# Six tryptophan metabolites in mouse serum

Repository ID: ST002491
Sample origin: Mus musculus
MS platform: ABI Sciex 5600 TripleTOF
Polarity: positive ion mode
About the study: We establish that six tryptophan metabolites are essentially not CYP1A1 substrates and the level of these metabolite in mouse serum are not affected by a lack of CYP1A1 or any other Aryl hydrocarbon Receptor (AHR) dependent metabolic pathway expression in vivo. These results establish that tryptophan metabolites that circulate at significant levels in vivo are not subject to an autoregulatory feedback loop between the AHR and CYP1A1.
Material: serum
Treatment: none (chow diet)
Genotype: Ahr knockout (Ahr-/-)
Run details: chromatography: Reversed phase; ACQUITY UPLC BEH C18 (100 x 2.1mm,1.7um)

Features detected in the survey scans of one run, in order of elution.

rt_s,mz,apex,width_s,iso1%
565,462.2672,6.0e3,23,28
565,560.2625,4.0e3,18,24
565,533.3249,3.0e3,13,30
565,569.2107,2.6e3,26,-
565,554.2456,2.4e3,16,36
565,542.7542,2.1e3,13,68
565,570.2156,2.0e3,16,38
567,516.2988,2.5e4,13,31
575,369.1526,2.7e3,8,-
575,407.2801,2.1e3,8,31
575,478.2622,2.0e3,26,34
578,283.1520,7.4e4,8,13
578,243.1595,1.7e4,8,18
578,261.1703,1.4e4,8,13
578,306.2279,3.2e3,13,-
578,466.3159,2.3e3,10,31
578,314.0811,2.1e3,16,-
578,565.2960,1.6e3,13,33
583,373.2736,1.8e3,10,-
585,327.1784,2.2e4,16,-
585,514.2835,9.5e3,16,32
585,287.1857,6.8e3,16,16
585,496.2730,6.5e3,23,32
585,536.2650,4.3e3,26,33
585,350.2545,2.1e3,18,25
585,558.2464,1.5e3,18,40
588,239.1259,6.4e3,8,-
588,430.2952,2.6e3,23,37
593,328.1816,3.4e3,18,-
593,407.2802,1.9e3,10,-
596,359.2580,2.7e3,8,-
596,448.3052,2.6e3,8,-
596,185.1169,2.5e3,10,-
598,373.2739,2.3e3,10,-
601,213.1101,8.0e3,10,12
606,211.1331,2.0e3,10,-
606,233.1147,1.7e3,10,11
609,377.2682,3.0e4,10,-
609,359.2580,1.6e4,10,-
609,417.2606,8.5e3,16,-
609,341.2475,4.2e3,10,-
609,972.1427,1.9e3,10,-
609,972.4780,1.5e3,8,-
609,972.0313,1.4e3,13,122
611,930.3689,6.3e3,10,-
611,930.2685,6.2e3,10,-
611,930.4685,5.8e3,10,-
611,930.1680,4.5e3,10,56
611,845.8830,4.4e3,10,-
611,845.7905,4.2e3,10,-
611,845.6975,3.7e3,10,-
611,930.0673,3.1e3,10,146
611,845.9724,3.0e3,10,-
611,929.9668,2.7e3,10,-
611,846.0619,2.5e3,10,-
611,845.6075,2.4e3,10,-
611,930.7695,1.9e3,10,-
611,845.5165,1.5e3,10,-
611,846.1554,1.4e3,10,-
614,373.2737,1.7e3,13,-
619,266.1729,3.4e3,10,-
619,226.1803,2.3e3,8,-
624,311.1469,1.2e4,10,-
624,277.0415,8.7e3,8,-
624,389.2685,5.1e3,16,30
627,970.6976,1.8e4,8,-
627,970.8084,1.4e4,8,-
627,970.2521,1.3e4,8,154
627,373.2736,7.6e3,8,26
627,355.2634,7.0e3,8,29
627,971.0321,5.6e3,8,-
627,970.1391,4.3e3,10,68
627,988.4821,4.2e3,13,-
627,988.3668,3.5e3,10,94
627,988.2608,3.1e3,13,124
627,873.5282,3.1e3,13,-
627,988.8152,2.8e3,13,-
627,873.4288,2.8e3,8,-
627,391.2835,2.7e3,13,22
627,873.6298,2.6e3,10,-
627,972.6958,2.2e3,10,108
627,873.3275,2.0e3,13,93
627,873.2247,1.4e3,13,166
629,407.2792,2.4e4,10,-
629,970.3629,2.1e4,8,-
629,970.4749,1.9e4,8,-
629,447.2715,1.2e4,10,25
629,371.2582,1.9e3,16,-
629,969.9163,1.5e3,8,-
632,383.1677,2.7e3,23,-
632,427.1947,1.7e3,10,-
637,968.3632,5.6e3,8,105
640,968.4741,6.2e3,10,-
640,968.8103,4.6e3,8,-
640,968.2526,3.1e3,13,215
642,297.1675,2.5e5,10,14
642,257.1751,1.0e5,8,13
642,275.1857,9.8e4,8,13
642,328.0975,5.0e3,10,-
642,313.1389,1.9e3,13,-
648,464.2826,2.6e3,23,-
653,389.2682,2.5e3,26,-
653,357.2787,1.8e3,8,-
655,441.2094,2.1e3,8,-
661,462.2668,1.7e4,16,33
661,480.2775,1.4e4,16,32
661,538.2801,9.8e3,16,28
661,569.2103,2.4e3,21,46
663,373.2739,2.6e5,8,28
663,355.2634,1.1e5,8,23
663,391.2845,4.6e4,8,25
663,431.2773,3.8e4,18,31
663,516.2987,1.5e4,16,29
663,498.2880,1.4e4,16,33
663,337.2531,5.5e3,8,-
663,560.2625,3.6e3,16,38
663,977.4967,3.4e3,13,68
663,533.3246,2.4e3,16,37
666,397.1830,1.1e4,10,18
666,549.2386,2.8e3,13,-
666,429.2599,2.6e3,13,-
666,407.2796,2.3e3,18,25
666,968.5491,1.8e3,13,-
668,371.2587,2.9e3,16,-
668,353.2466,1.6e3,13,15
671,430.2949,4.2e3,13,-
671,467.1498,3.3e3,13,-
673,466.3162,6.9e3,8,26
673,488.2983,4.1e3,13,-
673,448.3057,2.7e3,10,-
676,373.2736,2.6e5,8,25
676,355.2628,6.9e4,8,25
676,391.2843,2.1e4,10,25
676,239.1253,1.6e4,10,-
676,432.2813,1.0e4,10,-
676,337.2526,5.7e3,10,-
676,503.2332,2.4e3,10,34
676,244.6383,1.7e3,23,-
676,441.2093,1.5e3,10,-
684,369.1887,3.8e3,23,-
686,835.5331,2.2e5,8,-
686,353.2476,1.8e5,8,24
686,389.2685,1.8e5,8,24
686,371.2586,1.0e5,8,-
686,372.2618,5.1e4,8,-
686,335.2376,1.7e4,8,-
686,424.3068,1.6e4,8,-
686,452.3374,2.4e3,8,-
689,391.2844,3.6e5,8,31
689,373.2739,2.9e5,8,30
689,431.2770,1.9e5,8,29
689,355.2634,1.1e5,10,25
689,429.2619,5.8e4,10,22
689,837.5492,5.4e4,10,40
689,815.5652,4.9e4,8,49
689,343.2640,5.4e3,13,19
692,407.2800,3.8e4,8,29
692,397.1829,1.4e4,8,-
692,337.2527,8.0e3,10,-
692,473.3261,5.3e3,23,-
692,455.3159,5.0e3,13,-
692,426.3211,4.1e3,18,-
692,437.3040,2.6e3,16,-
692,549.2370,2.5e3,16,-
692,441.2093,2.4e3,10,43
697,237.1489,7.4e3,16,-
699,250.1783,6.5e3,10,13
699,228.1962,4.2e3,13,19
702,355.2093,1.6e3,16,-
705,311.1832,7.0e4,10,18
705,407.2792,5.0e4,8,29
705,429.2612,3.0e4,8,24
705,389.2686,2.7e4,8,26
705,271.1908,1.9e4,10,-
705,289.2010,1.6e4,10,-
705,411.1988,9.4e3,10,19
705,353.2479,3.4e3,10,-
705,229.1433,3.1e3,10,-
710,255.1589,1.4e3,13,-
718,373.2741,7.7e3,10,25
718,457.3315,6.7e3,10,37
720,411.1996,6.2e4,10,-
720,389.2181,2.5e4,10,-
720,257.1742,4.6e3,10,-
720,483.2570,2.5e3,21,-
720,455.2257,2.1e3,16,24
720,387.2533,2.0e3,13,-
720,342.2652,2.0e3,10,23
720,405.2653,1.9e3,13,-
725,389.2689,8.4e4,8,27
725,407.2798,5.3e4,8,25
725,429.2614,1.7e4,8,30
725,353.2479,6.6e3,10,25
725,512.3344,3.1e3,13,29
728,534.3160,2.3e3,13,40
728,439.3202,1.9e3,10,39
728,386.2892,1.5e3,16,-
733,371.2584,1.9e4,10,24
733,309.1312,5.0e3,10,-
733,424.3052,3.1e3,8,-
